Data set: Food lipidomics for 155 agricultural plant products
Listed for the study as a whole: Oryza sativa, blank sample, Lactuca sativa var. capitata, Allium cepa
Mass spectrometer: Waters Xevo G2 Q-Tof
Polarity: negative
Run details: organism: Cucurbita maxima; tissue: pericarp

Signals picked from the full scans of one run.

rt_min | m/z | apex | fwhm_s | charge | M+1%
5.90 | 182.836 | 2.1e2 | 3 | - | -
5.91 | 762.604 | 7.4e2 | 4 | 1 | 32
5.91 | 886.670 | 4.8e2 | 3 | - | -
5.91 | 868.598 | 3.4e2 | 1 | - | -
5.91 | 322.723 | 2.6e2 | 6 | - | -
5.92 | 664.623 | 6.2e2 | 3 | - | -
5.92 | 845.596 | 2.7e2 | 3 | - | -
5.92 | 137.006 | 2.2e2 | 4 | - | -
5.93 | 938.532 | 7.1e2 | 4 | - | -
5.93 | 935.640 | 4.3e2 | 5 | - | -
5.93 | 320.716 | 3.4e2 | 6 | - | -
5.93 | 823.635 | 3.3e2 | 2 | - | -
5.93 | 1030.757 | 3.1e2 | 4 | 1 | 53
5.93 | 322.715 | 2.7e2 | 2 | - | -
5.93 | 124.051 | 2.5e2 | 3 | - | -
5.93 | 813.618 | 2.4e2 | 5 | - | -
5.93 | 731.622 | 3.0e2 | 6 | - | -
5.94 | 901.659 | 4.2e2 | 4 | - | -
5.94 | 758.640 | 3.9e2 | 3 | - | -
5.94 | 846.589 | 3.3e2 | 2 | - | -
5.94 | 887.669 | 3.0e2 | 3 | - | -
5.94 | 219.848 | 2.4e2 | 2 | - | -
5.95 | 672.473 | 6.7e2 | 8 | - | -
5.95 | 767.416 | 6.1e2 | 5 | - | -
5.95 | 691.446 | 7.2e2 | 1 | - | -
5.95 | 843.599 | 5.0e2 | 3 | - | -
5.95 | 521.501 | 3.8e2 | 4 | - | -
5.95 | 694.462 | 3.8e2 | 5 | - | -
5.97 | 199.806 | 4.9e2 | 3 | - | -
5.97 | 1081.762 | 4.1e2 | 4 | 1 | 51
5.97 | 670.457 | 7.4e2 | 13 | - | -
5.97 | 951.523 | 3.3e2 | 3 | - | -
5.97 | 802.566 | 2.7e2 | 2 | - | -
5.97 | 109.043 | 6.2e2 | 12 | - | -
5.97 | 876.650 | 5.1e2 | 6 | - | -
5.97 | 938.540 | 4.1e2 | 16 | - | -
5.97 | 930.735 | 2.2e2 | 4 | - | -
5.98 | 700.618 | 2.9e2 | 1 | - | -
5.98 | 727.605 | 2.4e2 | 2 | - | -
5.98 | 557.464 | 2.1e2 | 5 | - | -
5.99 | 800.645 | 2.8e2 | 5 | - | -
5.99 | 873.633 | 6.0e2 | 1 | - | -
5.99 | 894.631 | 5.9e2 | 4 | 1 | 25
5.99 | 856.611 | 4.2e2 | 2 | - | -
5.99 | 882.621 | 2.1e2 | 4 | - | -
5.99 | 946.579 | 2.0e2 | 2 | - | -
5.99 | 693.457 | 6.3e2 | 8 | - | -
5.99 | 850.649 | 3.0e2 | 5 | - | -
5.99 | 1054.765 | 2.9e2 | 2 | - | -
5.99 | 130.038 | 2.6e2 | 4 | - | -
5.99 | 835.626 | 2.4e2 | 3 | - | -
5.99 | 219.850 | 2.4e2 | 4 | - | -
5.99 | 830.602 | 2.2e2 | 2 | - | -
6.00 | 695.473 | 4.1e2 | 9 | - | -
6.00 | 692.446 | 5.6e2 | 8 | - | -
6.00 | 127.051 | 5.5e2 | 5 | - | -
6.00 | 124.053 | 4.3e2 | 3 | - | -
6.00 | 128.036 | 2.2e2 | 5 | - | -
6.02 | 937.556 | 7.4e2 | 5 | - | -
6.02 | 900.666 | 1.9e2 | 5 | - | -
6.03 | 697.488 | 3.2e2 | 5 | - | -
6.03 | 137.010 | 3.0e2 | 6 | - | -
6.03 | 812.634 | 2.4e2 | 3 | - | -
6.03 | 146.880 | 1.9e2 | 4 | - | -
6.05 | 622.472 | 6.7e2 | 5 | - | -
6.05 | 799.624 | 3.1e2 | 7 | - | -
6.05 | 896.673 | 2.7e2 | 5 | - | -
6.06 | 144.881 | 4.4e2 | 7 | - | -
6.06 | 199.808 | 3.6e2 | 6 | - | -
6.06 | 924.606 | 3.5e2 | 2 | - | -
6.06 | 160.843 | 3.2e2 | 14 | - | -
6.06 | 124.046 | 2.6e2 | 6 | - | -
6.06 | 586.496 | 2.5e2 | 6 | - | -
6.06 | 673.467 | 1.9e2 | 6 | - | -
6.07 | 142.883 | 4.8e2 | 5 | - | -
6.07 | 851.634 | 3.8e2 | 4 | - | -
6.07 | 802.559 | 2.2e2 | 4 | - | -
6.09 | 872.609 | 3.6e2 | 7 | - | -
6.10 | 696.479 | 2.4e2 | 5 | - | -
6.11 | 873.657 | 6.0e2 | 4 | - | -
6.13 | 1102.718 | 5.4e2 | 7 | - | -
6.13 | 877.655 | 3.7e2 | 4 | - | -
6.13 | 912.619 | 3.2e2 | 4 | - | -
6.14 | 1103.706 | 4.1e2 | 6 | - | -
6.14 | 148.050 | 2.4e2 | 2 | - | -
6.14 | 771.651 | 2.1e2 | 2 | - | -
6.15 | 1101.731 | 6.8e2 | 7 | - | -
6.15 | 187.940 | 3.4e2 | 4 | - | -
6.15 | 776.606 | 2.8e2 | 4 | - | -
6.15 | 754.668 | 2.1e2 | 6 | - | -
6.16 | 1057.767 | 4.7e2 | 5 | - | -
6.16 | 587.496 | 4.5e2 | 3 | - | -
6.16 | 1071.755 | 3.8e2 | 5 | - | -
6.16 | 320.717 | 2.8e2 | 12 | - | -
6.16 | 162.837 | 2.4e2 | 3 | - | -
6.16 | 742.645 | 2.1e2 | 4 | - | -
6.17 | 714.612 | 7.3e2 | 3 | - | -
6.18 | 862.659 | 5.6e2 | 4 | - | -
6.18 | 585.489 | 3.6e2 | 3 | - | -
6.18 | 221.847 | 1.9e2 | 3 | - | -
6.19 | 761.595 | 4.4e2 | 6 | 1 | 49
6.19 | 937.551 | 3.6e2 | 5 | - | -
6.19 | 134.036 | 2.8e2 | 4 | - | -
6.19 | 939.533 | 2.1e2 | 4 | - | -
6.19 | 1440.918 | 1.9e2 | 3 | - | -
6.19 | 162.842 | 1.8e2 | 5 | - | -
6.20 | 124.051 | 2.7e2 | 4 | - | -
6.20 | 901.687 | 2.3e2 | 6 | - | -
6.21 | 938.634 | 6.8e2 | 3 | - | -
6.21 | 322.712 | 3.0e2 | 9 | - | -
6.22 | 670.457 | 7.0e2 | 4 | - | -
6.22 | 1059.783 | 3.0e2 | 1 | - | -
6.22 | 903.680 | 2.9e2 | 2 | - | -
6.23 | 195.809 | 6.9e2 | 3 | - | -
6.23 | 853.654 | 6.7e2 | 3 | - | -
6.23 | 767.415 | 3.2e2 | 5 | - | -
6.23 | 937.529 | 6.9e2 | 4 | - | -
6.23 | 791.402 | 5.6e2 | 2 | - | -
6.23 | 871.566 | 5.5e2 | 3 | - | -
6.23 | 1031.756 | 4.8e2 | 3 | - | -
6.23 | 485.280 | 2.6e2 | 4 | - | -
6.23 | 939.548 | 2.2e2 | 7 | - | -
6.23 | 216.908 | 2.1e2 | 2 | - | -
6.24 | 927.698 | 2.5e2 | 2 | - | -
6.25 | 903.670 | 5.2e2 | 2 | - | -
6.25 | 219.841 | 2.9e2 | 4 | - | -
6.25 | 142.886 | 2.1e2 | 2 | - | -
6.25 | 695.463 | 6.0e2 | 4 | 1 | 44
6.25 | 960.597 | 3.0e2 | 2 | - | -
6.25 | 1005.756 | 2.6e2 | 2 | - | -
6.25 | 121.031 | 2.3e2 | 3 | - | -
6.25 | 793.443 | 2.0e2 | 2 | - | -
6.25 | 870.556 | 3.7e2 | 2 | - | -
6.25 | 144.878 | 3.5e2 | 3 | - | -
6.25 | 938.526 | 2.9e2 | 2 | - | -
6.25 | 322.716 | 2.7e2 | 3 | - | -
6.26 | 853.637 | 4.0e2 | 2 | - | -
6.26 | 452.448 | 5.6e2 | 2 | - | -
6.26 | 1056.790 | 3.6e2 | 3 | - | -
6.26 | 908.644 | 2.0e2 | 2 | - | -
6.27 | 877.645 | 4.7e2 | 2 | 1 | 59
6.27 | 174.953 | 3.4e2 | 2 | - | -
6.27 | 979.743 | 4.0e2 | 3 | - | -
6.27 | 123.053 | 3.3e2 | 3 | - | -
6.27 | 257.816 | 2.4e2 | 7 | - | -
6.27 | 124.054 | 2.2e2 | 3 | - | -
6.28 | 938.615 | 6.0e2 | 4 | - | -
6.28 | 451.451 | 5.8e2 | 3 | - | -
6.28 | 1029.752 | 4.8e2 | 1 | - | -
6.28 | 697.480 | 6.2e2 | 2 | 1 | 17
6.28 | 672.478 | 3.1e2 | 3 | - | -
6.28 | 790.404 | 2.0e2 | 2 | - | -
6.29 | 599.517 | 2.1e2 | 1 | - | -
6.29 | 694.450 | 6.9e2 | 1 | - | -
6.29 | 224.897 | 2.1e2 | 2 | - | -
6.30 | 692.427 | 6.2e2 | 2 | - | -
6.30 | 144.883 | 5.4e2 | 3 | - | -
6.30 | 696.483 | 3.9e2 | 1 | - | -
6.30 | 100.935 | 2.6e2 | 2 | - | -
6.30 | 875.659 | 5.4e2 | 2 | - | -
6.30 | 485.283 | 2.6e2 | 3 | - | -
6.31 | 199.808 | 4.7e2 | 5 | - | -
6.31 | 106.040 | 2.8e2 | 3 | - | -
6.31 | 803.565 | 2.0e2 | 3 | - | -
6.31 | 451.458 | 6.3e2 | 3 | - | -
6.31 | 869.542 | 4.8e2 | 2 | - | -
6.31 | 913.645 | 3.5e2 | 2 | - | -
6.31 | 320.718 | 2.9e2 | 4 | - | -
6.31 | 980.765 | 2.6e2 | 2 | - | -
6.31 | 255.818 | 2.2e2 | 2 | - | -
6.31 | 182.838 | 2.0e2 | 1 | - | -
6.31 | 938.531 | 5.6e2 | 2 | - | -
6.31 | 926.625 | 5.3e2 | 3 | - | -
6.31 | 257.823 | 3.0e2 | 2 | - | -
6.32 | 886.672 | 6.7e2 | 1 | - | -
6.32 | 814.625 | 3.1e2 | 1 | - | -
6.32 | 134.034 | 2.0e2 | 2 | - | -
6.32 | 1441.906 | 6.7e2 | 2 | - | -
6.32 | 756.673 | 3.2e2 | 1 | - | -
6.33 | 717.639 | 3.6e2 | 2 | - | -
6.33 | 896.663 | 3.5e2 | 2 | - | -
6.33 | 883.650 | 2.1e2 | 2 | - | -
6.33 | 743.651 | 4.4e2 | 3 | - | -
6.33 | 219.846 | 3.8e2 | 3 | - | -
6.33 | 885.669 | 6.2e2 | 1 | - | -
6.33 | 523.509 | 3.6e2 | 2 | - | -
6.33 | 160.836 | 2.8e2 | 4 | - | -
6.33 | 886.621 | 2.2e2 | 2 | - | -
6.34 | 873.619 | 4.2e2 | 3 | - | -
6.34 | 221.842 | 4.0e2 | 3 | - | -
6.34 | 1442.928 | 4.1e2 | 4 | 1 | 61
6.34 | 1055.790 | 2.2e2 | 2 | - | -
6.35 | 789.401 | 4.3e2 | 4 | - | -
6.35 | 1059.774 | 2.7e2 | 1 | - | -
6.35 | 195.811 | 7.4e2 | 12 | - | -
6.35 | 727.667 | 3.7e2 | 1 | - | -
6.36 | 767.412 | 4.6e2 | 2 | - | -
6.36 | 559.482 | 2.9e2 | 3 | - | -
6.36 | 1083.769 | 2.8e2 | 4 | - | -
6.36 | 112.998 | 2.1e2 | 3 | - | -
